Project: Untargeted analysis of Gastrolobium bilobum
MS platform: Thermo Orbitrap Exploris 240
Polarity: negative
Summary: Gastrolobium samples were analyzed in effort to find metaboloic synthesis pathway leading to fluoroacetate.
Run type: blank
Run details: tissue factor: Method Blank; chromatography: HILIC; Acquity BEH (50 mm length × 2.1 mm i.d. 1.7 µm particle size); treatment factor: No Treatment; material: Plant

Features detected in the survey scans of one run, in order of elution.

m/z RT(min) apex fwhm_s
110.9338 2.45 4.6e4 2
280.8871 2.45 5.8e4 8
114.9899 2.45 4.6e4 1
163.9858 2.45 3.1e4 1
335.8618 2.45 1.5e5 3
376.8123 2.46 6.2e4 4
230.7664 2.46 1.4e5 6
87.0087 2.46 1.2e5 23
191.9283 2.46 5.3e4 2
384.8461 2.46 4.9e4 3
618.7638 2.46 3.4e4 1
472.8337 2.46 1.8e5 3
388.8741 2.46 7.7e4 3
228.9820 2.46 6.4e4 2
476.7761 2.46 5.2e4 3
325.8331 2.46 4.3e4 2
339.8572 2.46 2.7e4 1
320.8865 2.46 1.2e5 3
226.8012 2.46 7.7e4 4
183.0034 2.46 7.4e4 5
147.9399 2.46 4.0e4 2
330.8069 2.46 3.7e4 2
470.8379 2.46 3.0e4 1
482.7894 2.47 7.9e4 2
248.8871 2.47 7.2e4 5
275.9060 2.47 5.8e4 4
101.9809 2.47 4.4e4 2
404.8460 2.47 1.5e5 2
210.8841 2.47 9.4e4 6
196.8940 2.47 5.9e4 2
108.9356 2.47 8.0e4 8
456.8611 2.47 3.9e4 3
340.8358 2.47 1.2e5 2
229.0088 2.47 8.3e4 6
164.9286 2.47 6.2e4 4
114.9894 2.47 4.2e4 2
102.9488 2.48 1.6e5 3
227.0623 2.48 1.3e5 1
353.8490 2.48 1.3e5 2
128.9596 2.48 4.8e4 2
163.9288 2.48 1.3e5 3
328.8272 2.48 1.0e5 2
294.9535 2.48 6.8e4 1
316.8013 2.48 5.8e4 3
205.9232 2.48 5.0e4 2
298.8351 2.48 4.3e4 1
355.8920 2.48 4.1e4 1
282.8848 2.48 3.0e4 1
168.8756 2.48 2.9e4 1
100.9051 2.48 1.1e5 4
162.8934 2.48 8.0e4 2
440.8837 2.48 7.6e4 2
408.9339 2.48 5.1e4 1
145.9309 2.48 4.8e4 3
233.9303 2.48 4.6e4 1
189.8891 2.48 4.3e4 3
292.8846 2.48 3.7e4 1
502.8546 2.48 3.6e4 1
372.8962 2.49 1.8e5 1
190.8884 2.49 1.4e5 2
302.9135 2.49 1.3e5 1
303.9120 2.49 1.1e5 1
340.9462 2.49 1.0e5 1
419.8908 2.49 9.2e4 1
307.8560 2.49 6.6e4 2
387.9411 2.49 4.8e4 1
246.9598 2.49 4.7e4 1
164.8955 2.49 4.7e4 2
203.0737 2.49 4.4e4 4
80.0016 2.49 4.1e4 3
79.0176 2.49 3.7e4 1
418.8892 2.49 1.9e5 1
225.8973 2.49 1.7e5 1
290.9503 2.49 1.2e5 1
386.9392 2.49 1.0e5 1
291.9466 2.49 9.5e4 1
184.8898 2.49 6.8e4 10
324.8345 2.49 5.0e4 2
161.8940 2.49 4.3e4 4
354.8912 2.49 1.7e5 1
130.9836 2.49 1.6e5 2
450.8392 2.49 1.6e5 1
420.8876 2.49 7.4e4 1
229.8742 2.49 7.3e4 2
175.9688 2.49 7.2e4 1
276.9138 2.49 6.0e4 1
257.9137 2.49 5.0e4 1
311.8704 2.49 4.0e4 1
191.9322 2.49 1.1e5 3
285.9085 2.49 1.7e5 2
239.9031 2.49 8.2e4 3
335.8911 2.49 7.7e4 2
188.8877 2.49 7.0e4 11
191.9283 2.49 5.3e4 2
159.8868 2.50 1.4e5 12
163.9857 2.50 2.6e4 1
310.8653 2.50 1.2e5 1
210.9404 2.50 5.1e4 1
232.9225 2.50 5.0e4 1
164.9350 2.50 4.3e4 1
220.9624 2.50 4.2e4 2
229.9370 2.50 3.6e4 1
162.8391 2.50 1.4e5 3
342.8152 2.50 8.9e4 1
98.9559 2.50 6.5e4 1
216.9096 2.50 5.0e4 1
270.8285 2.50 4.0e4 1
194.9887 2.50 3.3e4 1
218.9653 2.50 1.5e5 3
160.8420 2.50 1.3e5 2
194.9277 2.50 1.1e5 1
161.8845 2.50 8.5e4 8
227.0579 2.50 7.6e4 2
297.9848 2.50 4.9e4 2
240.8709 2.50 4.7e4 3
278.9155 2.50 3.8e4 1
325.8626 2.50 3.4e4 1
189.8581 2.51 1.9e5 2
196.8848 2.51 1.7e5 1
264.8725 2.51 6.9e4 3
384.8092 2.51 4.9e4 1
96.0203 2.51 4.0e4 1
214.8799 2.51 1.3e5 4
216.8770 2.51 6.0e4 1
164.9474 2.51 3.9e4 1
410.8024 2.51 5.0e4 1
79.0176 2.51 4.6e4 2
215.8686 2.51 3.2e4 1
199.0069 2.51 3.7e4 2
161.0456 2.51 3.6e4 1
229.0087 2.52 9.2e4 1
147.9389 2.52 3.1e4 1
236.7590 2.52 3.8e4 1
295.8810 2.52 3.2e4 1
323.8969 2.52 2.8e4 1
387.8423 2.52 4.7e4 4
182.9740 2.52 7.1e4 1
68.0016 2.53 1.3e5 1
146.8920 2.53 3.6e4 1
153.9000 2.53 1.7e5 4
334.8635 2.53 1.6e5 4
163.9288 2.53 1.3e5 6
280.8871 2.53 5.2e4 1
175.9687 2.53 3.6e4 3
135.0425 2.53 3.4e4 1
349.8668 2.53 6.2e4 1
404.8460 2.53 1.3e5 4
195.8945 2.53 6.8e4 6
186.8879 2.53 5.5e4 5
160.8927 2.53 5.2e4 5
356.9238 2.53 4.1e4 1
91.0107 2.54 8.1e4 1
90.9846 2.54 4.3e4 11
282.8847 2.54 2.9e4 1
66.0098 2.54 1.1e5 2
138.9069 2.54 1.1e5 14
174.8650 2.54 7.3e4 5
175.9596 2.54 5.4e4 1
328.8270 2.54 1.6e5 5
353.8489 2.54 1.3e5 4
337.8610 2.54 9.4e4 5
307.8560 2.54 6.7e4 6
212.8816 2.54 6.4e4 5
114.9898 2.54 4.8e4 1
146.9614 2.54 4.1e4 2
518.8290 2.54 3.5e4 1
324.8346 2.54 5.9e4 9
145.9308 2.54 3.9e4 1
80.0016 2.55 4.7e4 2
247.9601 2.55 4.4e4 2
482.7889 2.55 8.4e4 3
156.8948 2.55 6.0e4 1
408.8229 2.55 5.8e4 2
394.8908 2.55 5.5e4 2
232.7638 2.55 1.2e5 3
102.9488 2.55 1.7e5 6
472.8333 2.55 1.0e5 3
330.8069 2.55 2.8e4 1
326.9034 2.56 1.4e5 3
275.9058 2.56 7.2e4 3
164.8361 2.56 4.8e4 4
376.8123 2.56 7.3e4 2
384.8460 2.56 5.3e4 4
188.9330 2.56 1.8e5 17
142.8967 2.56 1.2e5 10
100.9050 2.56 1.1e5 6
155.8971 2.56 5.3e4 8
189.8890 2.56 4.6e4 4
280.8870 2.56 4.3e4 5
182.9801 2.57 1.4e5 3
128.9596 2.57 4.2e4 3
265.8508 2.57 3.9e4 1
164.8956 2.57 3.2e4 1
227.0569 2.57 8.7e4 3
192.8904 2.57 6.2e4 11
298.8350 2.57 6.1e4 7
203.0746 2.57 4.1e4 2
534.8040 2.58 1.1e5 14
168.8754 2.58 5.8e4 2
156.8947 2.58 4.5e4 3
